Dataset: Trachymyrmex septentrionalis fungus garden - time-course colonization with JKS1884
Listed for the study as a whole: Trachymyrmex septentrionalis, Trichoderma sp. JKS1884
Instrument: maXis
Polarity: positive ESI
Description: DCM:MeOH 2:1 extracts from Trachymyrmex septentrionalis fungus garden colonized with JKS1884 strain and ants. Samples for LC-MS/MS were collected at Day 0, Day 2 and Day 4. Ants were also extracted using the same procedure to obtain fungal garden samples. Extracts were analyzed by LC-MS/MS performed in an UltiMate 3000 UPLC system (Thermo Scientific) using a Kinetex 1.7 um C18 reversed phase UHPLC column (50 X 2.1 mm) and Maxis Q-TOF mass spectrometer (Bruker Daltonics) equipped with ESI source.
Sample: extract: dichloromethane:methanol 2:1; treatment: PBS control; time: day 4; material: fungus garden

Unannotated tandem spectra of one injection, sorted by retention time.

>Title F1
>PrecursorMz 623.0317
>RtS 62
mz	relative abundance
125.9958	0.04
269.9383	0.04
287.9508	0.04
289.9451	0.08
290.9259	0.04
291.9392	0.04
331.9538	0.10
351.9632	0.08
353.9541	0.06
373.9643	0.05
393.9708	0.24
395.9656	0.04
411.9832	0.04
413.9777	0.15
415.9719	0.13
455.9874	0.22
457.9825	0.08
475.9948	0.23
477.9898	0.40
478.9894	0.05
540.0070	1.00
541.0101	0.13
558.0175	0.34
623.0352	0.99

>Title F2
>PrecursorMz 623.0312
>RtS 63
mz	relative abundance
125.9968	0.04
245.9384	0.04
269.9371	0.05
287.9488	0.05
289.9436	0.07
291.9393	0.05
292.9229	0.04
329.9581	0.03
331.9547	0.11
351.9624	0.09
353.9576	0.05
373.9653	0.05
391.9760	0.03
393.9711	0.24
395.9675	0.04
413.9767	0.14
415.9725	0.14
455.9869	0.20
457.9839	0.06
475.9948	0.20
477.9898	0.40
478.9854	0.04
540.0066	1.00
541.0100	0.13
558.0181	0.36
559.0187	0.04
623.0340	0.98

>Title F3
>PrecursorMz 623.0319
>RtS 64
mz	relative abundance
125.9954	0.04
269.9371	0.04
287.9473	0.05
289.9447	0.08
290.9294	0.06
291.9383	0.04
329.9576	0.05
331.9534	0.12
351.9598	0.08
353.9553	0.05
373.9668	0.05
393.9698	0.23
395.9654	0.06
413.9772	0.14
415.9731	0.14
455.9873	0.21
457.9847	0.07
475.9940	0.24
477.9895	0.39
478.9861	0.06
540.0063	1.00
541.0091	0.14
558.0180	0.34
559.0205	0.05
623.0327	0.97

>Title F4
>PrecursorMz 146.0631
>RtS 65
mz	relative abundance
95.0638	0.05
104.0517	0.06
117.0615	0.09
118.0701	0.04
128.0526	0.14
129.0547	0.09
146.0620	1.00

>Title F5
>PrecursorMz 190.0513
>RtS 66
mz	relative abundance
116.0545	0.14
128.0585	0.03
144.0441	0.13
162.0574	1.00
163.0656	0.08

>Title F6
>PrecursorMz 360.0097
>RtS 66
mz	relative abundance
116.0745	0.09
132.1041	0.06
145.0835	0.06
155.0844	0.07
163.1183	0.07
173.9842	0.05
174.0846	0.11
186.1668	0.06
187.0733	0.06
196.1461	0.05
199.1817	1.00
200.1895	0.19
203.1114	0.05
215.1380	0.09
215.1573	0.06
219.0192	0.06
225.0799	0.06
227.1756	0.17
232.0628	0.06
246.1412	0.29
257.0795	0.06
261.1543	0.06
265.0540	0.07
271.0814	0.07
275.0059	0.10
291.1315	0.06
301.0878	0.06
321.1281	0.07

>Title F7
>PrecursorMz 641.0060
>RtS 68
mz	relative abundance
217.0326	0.09
251.1337	0.08
316.9549	0.09
320.0905	0.08
329.1098	0.08
331.0543	0.10
350.1889	0.08
361.1686	0.07
382.1623	0.08
402.0231	0.10
422.9787	0.08
443.1271	0.08
447.1024	0.07
540.0025	0.12
562.0114	0.12
601.9706	0.09
602.0276	1.00
603.0214	0.16
622.0319	0.09

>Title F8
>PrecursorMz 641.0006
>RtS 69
mz	relative abundance
181.0500	0.09
222.0680	0.10
241.1020	0.11
301.0100	0.09
310.1931	0.11
321.1277	0.17
350.8999	0.09
355.2032	0.10
358.0270	0.08
360.1478	0.10
408.1237	0.09
415.9585	0.08
448.1056	0.09
516.0554	0.11
518.9866	0.09
543.3344	0.09
559.0333	0.08
601.9564	0.17
602.0244	1.00
603.0537	0.12
641.0023	0.15

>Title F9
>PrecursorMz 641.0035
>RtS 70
mz	relative abundance
166.1416	0.09
217.1236	0.11
291.1096	0.13
300.1825	0.10
313.0773	0.10
339.1495	0.09
352.0226	0.09
355.0338	0.09
422.9425	0.10
440.9870	0.09
449.1051	0.10
455.2106	0.12
523.0059	0.10
582.0177	0.24
602.0253	1.00
603.0255	0.45
622.0554	0.12
641.0038	0.11

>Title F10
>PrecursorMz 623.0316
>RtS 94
mz	relative abundance
125.9940	0.03
269.9377	0.04
287.9466	0.04
289.9427	0.07
290.9270	0.04
291.9388	0.04
329.9572	0.04
331.9526	0.12
333.9497	0.04
351.9586	0.08
353.9543	0.05
373.9636	0.04
391.9719	0.04
393.9695	0.22
395.9652	0.05
413.9755	0.14
415.9716	0.14
455.9852	0.22
457.9831	0.06
475.9937	0.25
477.9877	0.39
478.9865	0.04
540.0049	1.00
541.0092	0.12
558.0164	0.36
559.0200	0.04
623.0306	0.94

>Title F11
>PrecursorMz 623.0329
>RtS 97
mz	relative abundance
125.9957	0.04
269.9387	0.04
287.9471	0.04
289.9428	0.06
290.9264	0.05
291.9388	0.04
309.9514	0.03
311.9474	0.04
329.9583	0.04
331.9539	0.12
333.9495	0.04
351.9592	0.08
353.9559	0.05
373.9645	0.04
393.9700	0.23
395.9668	0.04
413.9758	0.15
415.9741	0.14
455.9875	0.19
457.9805	0.06
475.9933	0.25
477.9890	0.37
478.9890	0.04
540.0060	1.00
541.0072	0.11
558.0164	0.35
559.0185	0.04
623.0319	0.92

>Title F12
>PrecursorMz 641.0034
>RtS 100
mz	relative abundance
146.0950	0.08
223.1767	0.07
274.1101	0.07
276.0315	0.10
296.1019	0.13
345.1217	0.08
371.9661	0.08
433.0387	0.07
460.9919	0.07
471.0590	0.07
495.1672	0.07
540.0025	0.08
582.0243	0.11
591.2471	0.08
601.9546	0.09
602.0225	1.00
603.0392	0.15
641.0095	0.28
